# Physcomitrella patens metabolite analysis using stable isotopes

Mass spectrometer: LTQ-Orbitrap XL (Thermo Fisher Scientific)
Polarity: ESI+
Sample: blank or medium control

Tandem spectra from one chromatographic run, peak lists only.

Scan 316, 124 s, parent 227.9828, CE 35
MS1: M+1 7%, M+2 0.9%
186.9743  100

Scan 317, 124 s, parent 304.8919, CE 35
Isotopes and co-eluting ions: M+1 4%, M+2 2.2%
258.9230  63, 263.8657  100, 276.7393  15, 281.7086  13

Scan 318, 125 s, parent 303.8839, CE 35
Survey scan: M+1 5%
218.9876  5, 262.8668  100, 280.7068  30

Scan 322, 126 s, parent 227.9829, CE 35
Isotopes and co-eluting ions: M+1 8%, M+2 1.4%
186.9540  100

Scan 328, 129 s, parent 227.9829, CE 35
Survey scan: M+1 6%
186.9462  100

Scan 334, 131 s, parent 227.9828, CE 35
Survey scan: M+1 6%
186.9695  100

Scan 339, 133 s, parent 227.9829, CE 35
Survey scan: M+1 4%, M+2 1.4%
186.9472  100

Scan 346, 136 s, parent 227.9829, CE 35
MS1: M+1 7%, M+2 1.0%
186.9581  100

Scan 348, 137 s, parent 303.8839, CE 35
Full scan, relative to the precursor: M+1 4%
218.9820  5, 262.8724  100, 280.7563  27

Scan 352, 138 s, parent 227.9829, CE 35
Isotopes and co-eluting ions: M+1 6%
186.9334  100

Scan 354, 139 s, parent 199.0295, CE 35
74.0638  44, 100.0925  15, 152.9906  8, 158.0156  100, 181.1234  7, 184.0502  4

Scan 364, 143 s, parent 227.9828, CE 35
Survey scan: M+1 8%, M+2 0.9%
186.9464  100

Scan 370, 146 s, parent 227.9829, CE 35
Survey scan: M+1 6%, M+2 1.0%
187.0296  100

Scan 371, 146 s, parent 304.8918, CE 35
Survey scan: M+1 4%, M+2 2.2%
259.0005  59, 263.8443  100, 276.7709  13, 281.7509  14

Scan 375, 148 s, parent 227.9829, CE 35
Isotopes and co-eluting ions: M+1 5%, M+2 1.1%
186.9468  100

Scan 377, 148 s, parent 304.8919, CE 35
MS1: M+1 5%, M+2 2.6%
258.9959  61, 263.9088  100, 276.8925  16, 281.7530  15

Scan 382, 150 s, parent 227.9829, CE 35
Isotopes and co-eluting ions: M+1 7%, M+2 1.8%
186.9966  100

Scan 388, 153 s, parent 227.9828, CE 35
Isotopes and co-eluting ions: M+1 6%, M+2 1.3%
186.9181  100

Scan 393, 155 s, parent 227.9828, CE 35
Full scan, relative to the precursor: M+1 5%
186.9733  100

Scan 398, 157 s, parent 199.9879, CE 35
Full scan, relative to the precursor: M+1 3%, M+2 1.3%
155.0494  7, 158.0212  18, 158.9727  100, 160.0701  11

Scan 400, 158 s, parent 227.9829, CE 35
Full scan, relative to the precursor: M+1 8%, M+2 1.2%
186.9969  100

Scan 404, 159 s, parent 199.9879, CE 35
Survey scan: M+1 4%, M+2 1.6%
155.0401  5, 158.1971  24, 158.9923  100, 160.0389  9

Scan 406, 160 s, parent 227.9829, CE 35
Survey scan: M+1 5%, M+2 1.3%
186.9393  100

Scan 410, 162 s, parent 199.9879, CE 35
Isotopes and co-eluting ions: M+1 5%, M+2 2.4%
155.1085  6, 158.1925  27, 158.9904  100, 159.9489  12

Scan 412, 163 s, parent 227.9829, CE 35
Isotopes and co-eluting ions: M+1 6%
186.9564  100

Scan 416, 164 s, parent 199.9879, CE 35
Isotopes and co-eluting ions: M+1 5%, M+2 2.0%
154.9950  6, 158.0251  18, 158.9497  100, 160.0775  8

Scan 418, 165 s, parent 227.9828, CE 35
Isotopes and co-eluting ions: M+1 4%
187.0149  100

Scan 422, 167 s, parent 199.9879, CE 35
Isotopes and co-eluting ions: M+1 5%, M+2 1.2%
155.0668  7, 158.2070  26, 159.0105  100, 159.9468  12

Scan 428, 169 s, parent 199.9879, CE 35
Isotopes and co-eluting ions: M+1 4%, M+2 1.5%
154.9793  7, 158.1796  23, 158.9603  100, 159.9997  12

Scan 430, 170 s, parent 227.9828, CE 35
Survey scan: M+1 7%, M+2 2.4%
186.9836  100

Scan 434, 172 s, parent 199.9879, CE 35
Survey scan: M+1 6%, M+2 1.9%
155.0804  6, 158.0440  20, 159.0233  100, 159.9596  10

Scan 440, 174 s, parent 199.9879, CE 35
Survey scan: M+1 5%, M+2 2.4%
155.0146  7, 158.0227  17, 159.0179  100, 159.9830  9

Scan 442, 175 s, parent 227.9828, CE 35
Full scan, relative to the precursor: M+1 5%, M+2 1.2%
186.9451  100

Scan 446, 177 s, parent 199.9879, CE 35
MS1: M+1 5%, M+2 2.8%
155.0221  5, 158.0178  18, 158.9770  100, 159.9848  14

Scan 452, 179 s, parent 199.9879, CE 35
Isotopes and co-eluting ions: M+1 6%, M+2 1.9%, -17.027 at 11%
155.0457  6, 158.0146  18, 158.9692  100, 160.0488  10

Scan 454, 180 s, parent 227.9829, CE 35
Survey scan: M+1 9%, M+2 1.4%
186.9827  100

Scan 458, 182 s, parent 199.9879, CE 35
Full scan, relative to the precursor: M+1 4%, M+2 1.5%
154.9508  6, 158.0219  17, 158.9890  100, 159.9710  10

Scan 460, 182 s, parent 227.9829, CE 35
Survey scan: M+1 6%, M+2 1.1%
186.9452  100

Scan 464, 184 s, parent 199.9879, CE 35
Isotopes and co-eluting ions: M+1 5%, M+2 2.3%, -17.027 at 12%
155.0378  8, 158.0268  18, 159.0300  100, 159.9817  10

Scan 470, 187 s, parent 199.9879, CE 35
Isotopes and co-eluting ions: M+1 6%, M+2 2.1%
155.0345  5, 158.1814  23, 158.9896  100, 159.9461  9

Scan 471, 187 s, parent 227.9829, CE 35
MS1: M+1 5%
187.0074  100

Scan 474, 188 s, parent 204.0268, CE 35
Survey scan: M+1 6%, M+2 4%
163.0524  100, 181.0134  24

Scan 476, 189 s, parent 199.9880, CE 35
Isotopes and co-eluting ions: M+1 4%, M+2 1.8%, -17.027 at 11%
74.0921  4, 155.0071  7, 158.1836  23, 158.9646  100, 159.9983  11

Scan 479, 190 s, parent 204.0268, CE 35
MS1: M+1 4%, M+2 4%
162.9830  100, 181.0268  25

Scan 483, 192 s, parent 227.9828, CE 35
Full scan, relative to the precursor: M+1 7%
186.9611  100

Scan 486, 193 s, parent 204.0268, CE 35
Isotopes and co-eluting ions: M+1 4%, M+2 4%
162.9997  100, 181.0569  26

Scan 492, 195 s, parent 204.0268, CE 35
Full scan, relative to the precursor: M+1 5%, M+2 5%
162.9882  100, 181.0350  26

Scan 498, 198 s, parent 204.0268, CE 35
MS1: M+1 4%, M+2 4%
163.0193  100, 181.0392  26

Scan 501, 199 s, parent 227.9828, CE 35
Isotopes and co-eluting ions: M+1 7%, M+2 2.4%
186.9505  100

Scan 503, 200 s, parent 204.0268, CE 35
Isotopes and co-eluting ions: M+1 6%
163.0033  100, 180.9684  24

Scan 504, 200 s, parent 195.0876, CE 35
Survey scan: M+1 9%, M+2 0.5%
138.1504  29, 139.1116  74, 152.0401  5, 154.9312  100, 178.1089  17, 179.1473  7
